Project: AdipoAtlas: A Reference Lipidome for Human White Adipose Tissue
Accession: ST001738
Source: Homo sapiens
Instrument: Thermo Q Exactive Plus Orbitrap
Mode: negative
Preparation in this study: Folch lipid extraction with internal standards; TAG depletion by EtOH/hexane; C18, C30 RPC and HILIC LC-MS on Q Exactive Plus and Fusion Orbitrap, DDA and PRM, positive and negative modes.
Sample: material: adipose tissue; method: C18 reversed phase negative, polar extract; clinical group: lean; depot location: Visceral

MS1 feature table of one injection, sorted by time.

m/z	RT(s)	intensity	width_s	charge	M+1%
657.141	602	6.3e4	10	-	-
594.396	602	6.2e4	6	1	42
725.128	602	5.5e4	8	-	-
573.176	602	5.3e4	9	-	-
256.874	602	4.2e4	11	-	-
385.191	602	8.3e4	10	1	22
437.201	602	7.9e4	9	1	23
323.220	602	5.5e4	9	-	-
355.158	603	5.9e4	8	-	-
255.233	603	3.7e5	13	-	-
313.078	604	6.0e4	9	-	-
134.865	605	1.2e6	3	-	-
100.905	605	2.0e5	244	-	-
437.240	605	1.8e5	9	1	26
488.373	605	8.3e4	11	1	22
256.236	606	6.9e4	12	-	-
532.421	606	4.9e4	9	-	-
100.933	607	7.5e5	18	-	-
558.359	608	6.8e4	13	-	-
159.975	608	2.1e5	30	-	-
381.145	608	4.9e4	5	-	-
113.926	608	4.5e4	28	-	-
556.383	609	4.9e5	11	-	-
894.776	609	9.2e4	9	-	-
489.380	609	5.0e4	4	-	-
937.754	609	4.1e4	8	-	-
146.961	609	2.2e5	3	-	-
488.414	609	1.6e5	8	-	-
412.210	609	8.0e4	11	-	-
117.019	609	7.0e4	17	-	-
359.253	609	4.5e4	9	-	-
379.147	609	4.0e4	13	-	-
417.223	610	1.2e5	12	1	22
493.353	610	8.4e4	9	-	-
909.745	610	5.0e4	9	1	48
449.364	611	2.1e5	9	1	41
560.326	611	6.8e4	9	1	33
509.384	611	4.0e4	14	-	-
557.386	611	1.5e5	11	-	-
724.646	611	1.4e5	5	1	50
504.363	611	9.8e4	8	1	41
187.942	611	6.6e4	23	-	-
540.357	611	6.3e4	10	-	-
936.750	611	6.0e4	6	-	-
548.185	611	5.7e4	11	-	-
525.313	611	4.6e4	11	-	-
602.373	612	8.0e5	13	1	36
468.386	612	3.3e5	11	1	35
411.206	612	3.1e5	12	-	-
893.773	612	1.5e5	8	-	-
101.934	612	1.4e5	22	-	-
159.939	612	1.0e5	12	-	-
156.981	612	9.6e4	27	-	-
467.390	612	9.5e4	11	1	18
122.101	612	7.4e4	9	-	-
447.348	612	5.8e4	4	1	29
531.382	612	5.4e4	7	1	55
892.777	612	5.2e4	3	-	-
116.928	612	4.6e5	5	-	-
395.229	612	1.2e5	12	1	29
381.174	612	9.8e4	10	1	22
561.341	612	8.9e4	8	-	-
485.211	612	8.1e4	11	-	-
389.176	612	7.3e4	11	1	30
204.124	612	6.1e4	26	-	-
128.035	612	5.4e4	24	-	-
587.312	612	4.8e4	12	-	-
128.959	612	4.8e4	12	-	-
600.378	612	4.7e4	12	1	38
715.444	612	4.0e4	9	-	-
100.933	613	9.1e5	13	-	-
615.169	613	1.6e5	16	1	29
349.236	613	1.3e5	12	1	26
463.216	613	1.3e5	13	-	-
327.254	613	1.0e5	10	1	28
160.974	613	7.1e4	13	-	-
480.198	613	6.7e4	10	-	-
400.147	613	5.9e4	11	1	42
536.374	613	5.7e4	11	1	52
689.173	613	5.2e4	14	-	-
186.929	613	2.4e5	310	-	-
146.961	613	2.1e5	99	-	-
547.181	613	1.7e5	15	-	-
164.947	613	1.0e5	373	-	-
131.035	613	4.9e4	32	-	-
160.935	614	2.6e5	36	-	-
468.182	614	5.8e4	9	-	-
599.191	614	5.5e4	12	1	58
299.259	614	5.4e4	10	-	-
609.152	614	3.9e4	13	-	-
479.194	614	2.2e5	14	-	-
646.427	614	8.7e4	10	1	57
621.186	614	5.8e4	12	-	-
429.179	614	4.6e4	11	-	-
226.918	614	4.3e4	52	-	-
116.928	615	4.1e5	69	-	-
444.369	615	4.1e5	9	-	-
488.417	615	1.0e5	7	-	-
683.156	615	7.1e4	19	-	-
553.198	615	6.9e4	13	-	-
493.335	615	5.2e4	8	-	-
464.219	615	4.6e4	12	-	-
488.424	615	4.2e4	9	-	-
445.373	616	1.0e5	9	-	-
434.340	616	7.2e4	8	-	-
187.097	616	5.0e4	43	-	-
531.204	617	5.5e4	13	-	-
415.228	617	8.2e4	16	-	-
440.374	617	7.0e4	9	1	34
410.177	619	9.8e4	13	-	-
443.223	621	5.2e4	13	-	-
751.143	621	4.8e4	18	1	31
310.931	624	7.9e5	24	-	-
497.308	624	1.6e5	10	1	31
525.303	624	5.6e4	8	1	37
496.312	624	4.0e4	10	-	-
316.948	629	1.0e6	4	-	-
449.364	632	7.6e4	9	1	31
136.872	643	5.2e4	88	-	-
407.317	645	1.1e5	10	1	31
539.359	646	6.2e4	10	-	-
505.334	646	6.0e4	15	-	-
134.865	646	1.2e6	7	-	-
465.304	646	9.3e5	11	1	27
451.343	646	4.6e5	21	1	33
533.292	646	1.5e5	10	-	-
601.279	646	5.7e4	11	1	29
669.267	646	4.0e4	9	-	-
206.973	647	4.2e5	109	-	-
316.948	647	1.1e6	23	-	-
534.295	648	5.4e4	9	-	-
173.926	649	6.3e4	107	-	-
425.306	649	1.5e5	11	1	37
545.226	650	6.8e4	9	1	27
134.865	652	1.1e6	8	-	-
947.589	652	6.9e4	9	1	61
383.317	653	2.7e5	10	-	-
459.327	653	1.2e5	10	1	32
495.315	654	5.3e4	9	-	-
256.955	655	8.5e4	72	-	-
316.948	655	1.1e6	2	-	-
384.320	655	6.8e4	9	-	-
172.958	656	5.6e4	8	-	-
146.966	656	1.2e5	89	-	-
134.865	659	1.1e6	5	-	-
354.909	659	4.1e4	76	-	-
216.937	660	7.4e4	59	-	-
328.904	660	4.9e4	108	-	-
259.934	661	6.8e4	109	-	-
235.926	662	9.2e4	114	-	-
167.837	662	6.8e4	78	-	-
396.891	662	5.9e4	106	-	-
215.868	662	5.9e4	57	-	-
170.833	662	5.4e4	72	-	-
169.833	662	5.1e4	53	-	-
310.931	662	8.4e5	25	-	-
493.354	662	7.5e5	9	1	33
304.914	662	2.7e5	109	-	-
561.341	662	6.4e4	9	1	36
401.925	662	5.5e4	109	-	-
134.865	663	1.1e6	4	-	-
326.904	663	4.1e4	112	-	-
134.865	664	1.1e6	3	-	-
134.865	667	1.1e6	3	-	-
539.359	669	1.0e5	9	1	36
239.949	669	4.5e4	86	-	-
134.865	671	1.2e6	7	-	-
498.847	671	4.8e4	89	-	-
502.411	672	1.1e5	10	1	33
625.384	673	5.1e4	9	1	39
244.888	673	6.4e4	119	-	-
125.024	674	3.9e4	11	-	-
134.865	674	1.1e6	3	-	-
134.865	677	1.3e6	5	-	-
443.248	677	4.0e4	11	-	-
316.948	678	1.2e6	24	-	-
310.931	680	8.6e5	19	-	-
440.889	680	2.4e5	106	-	-
364.878	682	4.8e4	94	-	-
134.865	684	1.1e6	5	-	-
234.761	684	1.2e5	65	-	-
225.897	684	4.7e4	85	-	-
479.320	684	1.2e5	10	1	35
226.963	684	8.8e4	112	-	-
170.944	684	8.2e4	114	-	-
989.600	684	5.5e4	6	1	61
430.860	684	3.9e4	103	-	-
300.902	685	1.7e5	112	-	-
364.938	686	5.9e4	105	-	-
134.865	687	1.1e6	7	-	-
509.330	687	1.0e5	9	1	31
148.950	687	6.7e4	113	-	-
306.919	687	3.8e5	112	-	-
243.953	687	4.9e4	62	-	-
230.766	688	1.6e5	89	-	-
232.764	689	1.7e5	87	-	-
436.877	689	1.5e5	107	-	-
316.948	690	1.2e6	2	-	-
119.947	690	9.4e4	117	-	-
462.880	690	8.1e4	108	-	-
